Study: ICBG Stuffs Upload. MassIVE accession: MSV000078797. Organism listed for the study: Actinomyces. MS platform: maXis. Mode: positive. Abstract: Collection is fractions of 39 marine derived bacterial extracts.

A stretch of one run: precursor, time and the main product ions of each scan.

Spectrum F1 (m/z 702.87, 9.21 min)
| m/z | rel. int. |
|---|---|
| 226.95 | 100 |
| 158.96 | 50 |
| 362.93 | 24 |
| 363.94 | 16 |
| 700.77 | 11 |
| 670.96 | 11 |
| 91.27 | 11 |
| 691.85 | 10 |
| 371.20 | 10 |
| 243.12 | 9 |
| 124.88 | 9 |
| 227.95 | 9 |
| 74.30 | 9 |
| 398.88 | 9 |
| 347.24 | 9 |
| 47.12 | 8 |
| 47.18 | 8 |
| 176.98 | 8 |
| 636.46 | 8 |
| 90.97 | 8 |
| 126.30 | 8 |
| 132.55 | 8 |

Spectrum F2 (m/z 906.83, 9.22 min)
| m/z | rel. int. |
|---|---|
| 226.95 | 100 |
| 362.93 | 61 |
| 158.97 | 36 |
| 294.94 | 26 |
| 430.92 | 18 |
| 656.83 | 12 |
| 803.47 | 12 |
| 227.95 | 12 |
| 135.62 | 11 |
| 226.99 | 11 |
| 566.89 | 11 |
| 429.21 | 10 |
| 499.90 | 10 |
| 90.97 | 10 |
| 145.26 | 10 |
| 311.19 | 10 |
| 362.88 | 10 |
| 899.67 | 10 |
| 498.90 | 10 |
| 657.64 | 10 |
| 52.05 | 9 |
| 329.23 | 9 |

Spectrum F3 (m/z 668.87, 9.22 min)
| m/z | rel. int. |
|---|---|
| 226.95 | 100 |
| 190.15 | 38 |
| 634.45 | 38 |
| 313.15 | 35 |
| 590.81 | 34 |
| 430.92 | 31 |
| 626.81 | 31 |
| 230.93 | 31 |
| 329.23 | 31 |
| 181.08 | 30 |
| 330.25 | 30 |
| 436.60 | 30 |
| 589.81 | 30 |
| 466.12 | 29 |
| 452.80 | 29 |
| 101.99 | 28 |
| 283.26 | 28 |
| 471.44 | 27 |
| 597.54 | 27 |
| 294.93 | 27 |
| 145.83 | 26 |
| 290.92 | 26 |

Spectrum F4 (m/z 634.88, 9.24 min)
| m/z | rel. int. |
|---|---|
| 226.95 | 100 |
| 158.97 | 54 |
| 294.94 | 11 |
| 391.25 | 9 |
| 472.88 | 8 |
| 115.80 | 8 |
| 108.95 | 8 |
| 51.03 | 7 |
| 117.98 | 7 |
| 151.27 | 7 |
| 217.94 | 7 |
| 327.71 | 7 |
| 123.09 | 7 |
| 177.16 | 7 |
| 285.84 | 7 |
| 559.48 | 7 |
| 611.07 | 7 |
| 432.21 | 6 |
| 537.27 | 6 |
| 605.72 | 6 |
| 283.26 | 6 |
| 362.93 | 6 |

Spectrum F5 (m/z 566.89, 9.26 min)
| m/z | rel. int. |
|---|---|
| 226.95 | 100 |
| 158.96 | 71 |
| 159.97 | 28 |
| 344.85 | 24 |
| 74.18 | 22 |
| 294.96 | 22 |
| 163.09 | 20 |
| 565.14 | 19 |
| 334.86 | 19 |
| 121.10 | 17 |
| 182.97 | 17 |
| 227.00 | 17 |
| 430.84 | 17 |
| 563.38 | 17 |
| 234.19 | 16 |
| 563.42 | 16 |
| 371.14 | 16 |
| 372.82 | 16 |
| 565.30 | 15 |
| 164.94 | 15 |
| 332.84 | 15 |
| 160.97 | 14 |

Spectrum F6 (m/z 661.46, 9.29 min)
| m/z | rel. int. |
|---|---|
| 661.45 | 100 |
| 401.26 | 67 |
| 642.44 | 65 |
| 544.77 | 64 |
| 331.26 | 63 |
| 636.46 | 63 |
| 658.95 | 59 |
| 252.87 | 57 |
| 222.90 | 55 |
| 247.08 | 53 |
| 197.09 | 52 |
| 50.76 | 50 |
| 385.18 | 50 |
| 561.48 | 50 |
| 658.43 | 50 |
| 290.91 | 49 |
| 339.21 | 49 |
| 517.77 | 49 |
| 618.65 | 49 |
| 215.12 | 48 |
| 221.93 | 47 |
| 640.76 | 47 |

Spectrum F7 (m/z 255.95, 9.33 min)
| m/z | rel. int. |
|---|---|
| 158.93 | 100 |
| 140.91 | 31 |
| 225.17 | 31 |
| 55.18 | 30 |
| 173.96 | 29 |
| 99.97 | 26 |
| 239.12 | 25 |
| 130.94 | 23 |
| 139.89 | 23 |
| 210.92 | 22 |
| 91.29 | 22 |
| 134.94 | 21 |
| 123.12 | 19 |
| 124.95 | 19 |
| 200.95 | 19 |
| 209.05 | 19 |
| 176.94 | 18 |
| 90.01 | 17 |
| 58.54 | 17 |
| 84.50 | 17 |
| 183.00 | 17 |
| 256.30 | 17 |

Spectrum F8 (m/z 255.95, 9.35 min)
| m/z | rel. int. |
|---|---|
| 158.93 | 100 |
| 140.92 | 51 |
| 96.93 | 34 |
| 155.92 | 29 |
| 177.90 | 29 |
| 176.94 | 28 |
| 221.91 | 28 |
| 221.94 | 25 |
| 141.88 | 25 |
| 128.96 | 24 |
| 204.03 | 24 |
| 248.94 | 23 |
| 82.32 | 21 |
| 170.95 | 21 |
| 182.95 | 21 |
| 209.43 | 21 |
| 130.94 | 20 |
| 134.93 | 20 |
| 135.01 | 20 |
| 216.93 | 19 |
| 159.91 | 19 |
| 255.94 | 18 |

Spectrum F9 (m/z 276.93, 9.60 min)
| m/z | rel. int. |
|---|---|
| 234.95 | 100 |
| 183.91 | 63 |
| 216.94 | 49 |
| 167.92 | 44 |
| 198.93 | 43 |
| 168.93 | 41 |
| 165.91 | 40 |
| 195.91 | 36 |
| 235.94 | 33 |
| 200.95 | 30 |
| 211.46 | 30 |
| 101.96 | 30 |
| 132.92 | 30 |
| 74.86 | 28 |
| 131.72 | 28 |
| 150.92 | 27 |
| 132.89 | 27 |
| 149.92 | 27 |
| 233.90 | 27 |
| 262.83 | 27 |
| 80.04 | 26 |
| 78.25 | 25 |

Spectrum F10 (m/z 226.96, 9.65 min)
| m/z | rel. int. |
|---|---|
| 174.98 | 100 |
| 138.96 | 59 |
| 179.45 | 43 |
| 174.94 | 36 |
| 138.42 | 34 |
| 187.45 | 34 |
| 201.94 | 34 |
| 182.93 | 34 |
| 185.97 | 34 |
| 158.94 | 33 |
| 126.56 | 30 |
| 156.98 | 30 |
| 47.90 | 29 |
| 117.93 | 29 |
| 148.95 | 29 |
| 168.93 | 29 |
| 186.97 | 29 |
| 98.96 | 28 |
| 124.41 | 28 |
| 135.95 | 28 |
| 185.93 | 28 |
| 190.93 | 28 |

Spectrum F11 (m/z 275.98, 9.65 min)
| m/z | rel. int. |
|---|---|
| 216.94 | 100 |
| 234.95 | 88 |
| 183.91 | 56 |
| 217.94 | 56 |
| 168.92 | 52 |
| 211.92 | 49 |
| 165.94 | 43 |
| 213.92 | 40 |
| 203.94 | 39 |
| 189.45 | 37 |
| 167.92 | 35 |
| 204.94 | 34 |
| 227.90 | 34 |
| 235.94 | 34 |
| 172.92 | 33 |
| 182.93 | 33 |
| 68.10 | 31 |
| 120.95 | 30 |
| 165.91 | 30 |
| 185.92 | 30 |
| 150.91 | 28 |
| 208.92 | 28 |

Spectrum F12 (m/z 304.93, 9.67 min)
| m/z | rel. int. |
|---|---|
| 263.91 | 100 |
| 237.88 | 63 |
| 245.89 | 49 |
| 264.90 | 44 |
| 227.88 | 42 |
| 244.24 | 41 |
| 237.90 | 39 |
| 123.08 | 38 |
| 239.38 | 34 |
| 279.41 | 31 |
| 222.84 | 30 |
| 216.96 | 30 |
| 265.90 | 30 |
| 148.04 | 29 |
| 101.68 | 28 |
| 226.89 | 28 |
| 260.92 | 28 |
| 250.88 | 27 |
| 96.89 | 26 |
| 122.93 | 26 |
| 194.03 | 26 |
| 243.93 | 25 |

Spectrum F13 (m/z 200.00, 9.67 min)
| m/z | rel. int. |
|---|---|
| 176.98 | 100 |
| 174.97 | 70 |
| 120.95 | 41 |
| 158.96 | 36 |
| 156.96 | 30 |
| 122.95 | 28 |
| 121.95 | 26 |
| 168.93 | 25 |
| 139.41 | 24 |
| 140.96 | 24 |
| 80.04 | 23 |
| 159.98 | 23 |
| 132.92 | 22 |
| 150.95 | 22 |
| 140.03 | 22 |
| 111.08 | 21 |
| 112.94 | 21 |
| 177.01 | 21 |
| 106.99 | 20 |
| 116.97 | 20 |
| 138.96 | 19 |
| 175.98 | 19 |

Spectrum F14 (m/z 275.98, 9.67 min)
| m/z | rel. int. |
|---|---|
| 198.93 | 100 |
| 234.95 | 88 |
| 183.91 | 62 |
| 216.94 | 54 |
| 235.96 | 37 |
| 185.93 | 33 |
| 167.92 | 33 |
| 116.93 | 29 |
| 237.43 | 24 |
| 180.92 | 22 |
| 92.59 | 22 |
| 252.97 | 22 |
| 160.91 | 20 |
| 212.93 | 20 |
| 200.93 | 19 |
| 248.91 | 19 |
| 165.90 | 18 |
| 172.86 | 18 |
| 224.92 | 18 |
| 150.91 | 18 |
| 144.91 | 17 |
| 181.96 | 17 |

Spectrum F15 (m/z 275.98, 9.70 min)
| m/z | rel. int. |
|---|---|
| 198.94 | 100 |
| 234.95 | 88 |
| 216.94 | 86 |
| 213.92 | 52 |
| 183.91 | 47 |
| 167.92 | 36 |
| 165.90 | 35 |
| 182.92 | 35 |
| 186.93 | 30 |
| 203.94 | 28 |
| 180.92 | 25 |
| 208.96 | 25 |
| 199.43 | 23 |
| 178.92 | 23 |
| 105.40 | 22 |
| 133.93 | 21 |
| 235.96 | 21 |
| 182.87 | 20 |
| 201.93 | 20 |
| 132.90 | 20 |
| 236.95 | 20 |
| 254.96 | 20 |

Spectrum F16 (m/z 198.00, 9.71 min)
| m/z | rel. int. |
|---|---|
| 174.97 | 100 |
| 138.96 | 62 |
| 140.96 | 57 |
| 120.95 | 52 |
| 122.95 | 42 |
| 156.97 | 33 |
| 128.95 | 27 |
| 158.97 | 27 |
| 117.94 | 26 |
| 178.92 | 25 |
| 166.47 | 23 |
| 168.94 | 23 |
| 57.16 | 22 |
| 101.97 | 21 |
| 133.43 | 21 |
| 167.00 | 21 |
| 77.40 | 20 |
| 89.94 | 19 |
| 127.00 | 19 |
| 157.95 | 18 |
| 135.95 | 18 |
| 154.55 | 17 |

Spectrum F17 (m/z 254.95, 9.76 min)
| m/z | rel. int. |
|---|---|
| 234.95 | 100 |
| 168.92 | 68 |
| 198.92 | 59 |
| 235.95 | 57 |
| 180.92 | 46 |
| 201.91 | 42 |
| 167.92 | 34 |
| 183.91 | 34 |
| 191.41 | 32 |
| 150.18 | 29 |
| 65.49 | 28 |
| 208.93 | 28 |
| 248.94 | 27 |
| 160.90 | 26 |
| 59.03 | 26 |
| 172.63 | 26 |
| 199.92 | 26 |
| 252.95 | 26 |
| 177.91 | 25 |
| 97.99 | 24 |
| 120.96 | 24 |
| 200.42 | 24 |

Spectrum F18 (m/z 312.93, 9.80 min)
| m/z | rel. int. |
|---|---|
| 294.92 | 100 |
| 276.92 | 91 |
| 246.90 | 53 |
| 264.89 | 43 |
| 225.90 | 40 |
| 270.92 | 40 |
| 100.85 | 39 |
| 303.84 | 39 |
| 196.91 | 35 |
| 230.93 | 35 |
| 241.39 | 33 |
| 233.38 | 33 |
| 201.07 | 32 |
| 227.91 | 31 |
| 245.90 | 31 |
| 228.88 | 31 |
| 258.91 | 31 |
| 273.89 | 31 |
| 278.41 | 31 |
| 278.90 | 31 |
| 286.89 | 29 |
| 68.38 | 29 |

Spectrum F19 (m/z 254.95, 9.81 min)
| m/z | rel. int. |
|---|---|
| 234.95 | 100 |
| 216.94 | 76 |
| 198.93 | 48 |
| 186.93 | 43 |
| 202.07 | 36 |
| 153.02 | 34 |
| 183.91 | 34 |
| 248.94 | 33 |
| 199.93 | 33 |
| 100.61 | 32 |
| 132.61 | 32 |
| 214.96 | 31 |
| 158.94 | 30 |
| 200.92 | 30 |
| 199.89 | 29 |
| 190.43 | 29 |
| 194.91 | 29 |
| 165.90 | 28 |
| 233.93 | 28 |
| 111.11 | 27 |
| 201.92 | 27 |
| 240.93 | 27 |

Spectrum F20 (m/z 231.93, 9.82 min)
| m/z | rel. int. |
|---|---|
| 203.94 | 100 |
| 198.93 | 88 |
| 168.92 | 58 |
| 190.41 | 58 |
| 175.92 | 55 |
| 186.94 | 54 |
| 120.97 | 52 |
| 208.43 | 52 |
| 178.92 | 51 |
| 152.07 | 50 |
| 116.93 | 48 |
| 199.42 | 48 |
| 172.95 | 46 |
| 113.81 | 43 |
| 194.90 | 43 |
| 186.96 | 40 |
| 128.95 | 39 |
| 163.90 | 39 |
| 218.43 | 37 |
| 209.96 | 34 |
| 217.44 | 34 |
| 150.91 | 32 |

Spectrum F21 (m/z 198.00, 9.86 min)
| m/z | rel. int. |
|---|---|
| 122.95 | 100 |
| 174.98 | 98 |
| 138.96 | 89 |
| 156.97 | 82 |
| 176.99 | 79 |
| 120.95 | 69 |
| 140.96 | 42 |
| 175.92 | 38 |
| 168.93 | 35 |
| 98.43 | 34 |
| 107.54 | 34 |
| 134.95 | 34 |
| 198.09 | 33 |
| 194.91 | 31 |
| 149.95 | 31 |
| 170.98 | 31 |
| 157.96 | 29 |
| 159.91 | 29 |
| 110.68 | 28 |
| 139.95 | 27 |
| 116.97 | 26 |
| 133.93 | 26 |

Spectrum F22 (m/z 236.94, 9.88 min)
| m/z | rel. int. |
|---|---|
| 132.90 | 100 |
| 167.92 | 87 |
| 198.93 | 69 |
| 234.95 | 68 |
| 168.93 | 66 |
| 182.94 | 52 |
| 216.41 | 51 |
| 153.48 | 50 |
| 175.94 | 49 |
| 157.92 | 45 |
| 169.44 | 44 |
| 207.95 | 42 |
| 88.41 | 41 |
| 128.53 | 40 |
| 201.44 | 40 |
| 157.42 | 39 |
| 182.91 | 39 |
| 146.03 | 38 |
| 217.94 | 38 |
| 193.45 | 38 |
| 208.42 | 38 |
| 204.94 | 37 |

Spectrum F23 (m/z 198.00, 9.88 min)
| m/z | rel. int. |
|---|---|
| 120.95 | 100 |
| 156.97 | 70 |
| 138.96 | 68 |
| 122.95 | 60 |
| 174.97 | 60 |
| 158.97 | 52 |
| 140.96 | 45 |
| 168.92 | 35 |
| 176.98 | 35 |
| 156.45 | 34 |
| 121.96 | 33 |
| 175.00 | 33 |
| 101.73 | 29 |
| 146.31 | 29 |
| 146.45 | 28 |
| 193.02 | 27 |
| 71.64 | 26 |
| 146.97 | 26 |
| 158.99 | 26 |
| 159.96 | 26 |
| 162.94 | 26 |
| 113.36 | 26 |

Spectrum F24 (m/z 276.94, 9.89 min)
| m/z | rel. int. |
|---|---|
| 234.95 | 100 |
| 198.93 | 58 |
| 165.90 | 51 |
| 208.92 | 43 |
| 167.92 | 39 |
| 213.92 | 39 |
| 216.94 | 39 |
| 200.93 | 38 |
| 185.92 | 35 |
| 126.48 | 29 |
| 201.94 | 29 |
| 203.94 | 28 |
| 119.96 | 27 |
| 194.91 | 27 |
| 177.91 | 26 |
| 116.93 | 26 |
| 195.91 | 26 |
| 236.96 | 26 |
| 217.95 | 25 |
| 184.91 | 25 |
| 199.39 | 25 |
| 183.91 | 24 |

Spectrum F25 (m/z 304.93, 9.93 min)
| m/z | rel. int. |
|---|---|
| 237.88 | 100 |
| 227.88 | 44 |
| 263.90 | 40 |
| 209.88 | 31 |
| 245.90 | 30 |
| 264.91 | 29 |
| 210.89 | 23 |
| 244.89 | 22 |
| 187.03 | 20 |
| 240.90 | 20 |
| 79.15 | 18 |
| 109.36 | 18 |
| 150.79 | 18 |
| 216.88 | 17 |
| 228.88 | 17 |
| 246.88 | 16 |
| 253.40 | 15 |
| 172.93 | 15 |
| 207.88 | 15 |
| 229.87 | 15 |
| 193.87 | 14 |
| 216.94 | 14 |

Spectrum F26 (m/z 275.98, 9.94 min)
| m/z | rel. int. |
|---|---|
| 234.95 | 100 |
| 216.94 | 85 |
| 198.93 | 79 |
| 186.93 | 47 |
| 217.93 | 29 |
| 236.95 | 27 |
| 213.92 | 27 |
| 180.92 | 26 |
| 208.93 | 24 |
| 235.95 | 24 |
| 167.92 | 24 |
| 201.92 | 23 |
| 168.91 | 22 |
| 191.94 | 22 |
| 153.95 | 21 |
| 252.94 | 21 |
| 89.21 | 20 |
| 160.94 | 20 |
| 112.92 | 19 |
| 134.97 | 19 |
| 133.91 | 18 |
| 107.44 | 18 |

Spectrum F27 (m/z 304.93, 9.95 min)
| m/z | rel. int. |
|---|---|
| 263.91 | 100 |
| 237.88 | 62 |
| 245.89 | 52 |
| 227.88 | 50 |
| 209.87 | 49 |
| 271.39 | 49 |
| 100.99 | 47 |
| 62.68 | 46 |
| 265.90 | 44 |
| 279.39 | 44 |
| 103.69 | 43 |
| 261.92 | 40 |
| 235.90 | 39 |
| 99.20 | 33 |
| 240.87 | 33 |
| 208.88 | 32 |
| 232.92 | 32 |
| 225.88 | 31 |
| 269.41 | 30 |
| 175.87 | 30 |
| 246.90 | 30 |
| 229.89 | 29 |

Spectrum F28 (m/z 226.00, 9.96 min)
| m/z | rel. int. |
|---|---|
| 184.97 | 100 |
| 156.97 | 54 |
| 174.99 | 52 |
| 120.95 | 47 |
| 104.96 | 47 |
| 138.96 | 42 |
| 121.95 | 37 |
| 195.91 | 35 |
| 79.69 | 34 |
| 141.94 | 32 |
| 169.96 | 31 |
| 159.95 | 31 |
| 150.91 | 30 |
| 100.93 | 28 |
| 118.94 | 28 |
| 164.17 | 28 |
| 170.94 | 28 |
| 190.94 | 28 |
| 177.92 | 27 |
| 149.90 | 26 |
| 103.96 | 26 |
| 128.95 | 25 |

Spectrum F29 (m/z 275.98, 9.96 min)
| m/z | rel. int. |
|---|---|
| 234.95 | 100 |
| 216.94 | 45 |
| 198.93 | 45 |
| 199.93 | 27 |
| 213.92 | 24 |
| 141.53 | 22 |
| 201.92 | 22 |
| 183.91 | 22 |
| 269.92 | 21 |
| 190.42 | 19 |
| 236.95 | 19 |
| 165.90 | 18 |
| 215.90 | 18 |
| 236.91 | 17 |
| 185.93 | 17 |
| 235.95 | 17 |
| 71.43 | 16 |
| 215.94 | 16 |
| 168.92 | 16 |
| 208.93 | 16 |
| 113.69 | 16 |
| 133.91 | 16 |

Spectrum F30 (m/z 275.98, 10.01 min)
| m/z | rel. int. |
|---|---|
| 198.93 | 100 |
| 234.95 | 70 |
| 216.94 | 45 |
| 193.90 | 37 |
| 180.92 | 35 |
| 144.91 | 28 |
| 239.92 | 28 |
| 157.48 | 27 |
| 134.95 | 27 |
| 168.93 | 27 |
| 186.93 | 27 |
| 222.88 | 27 |
| 122.89 | 26 |
| 175.90 | 26 |
| 107.11 | 25 |
| 162.94 | 25 |
| 195.91 | 25 |
| 165.90 | 25 |
| 152.45 | 24 |
| 162.40 | 24 |
| 241.93 | 24 |
| 202.91 | 23 |
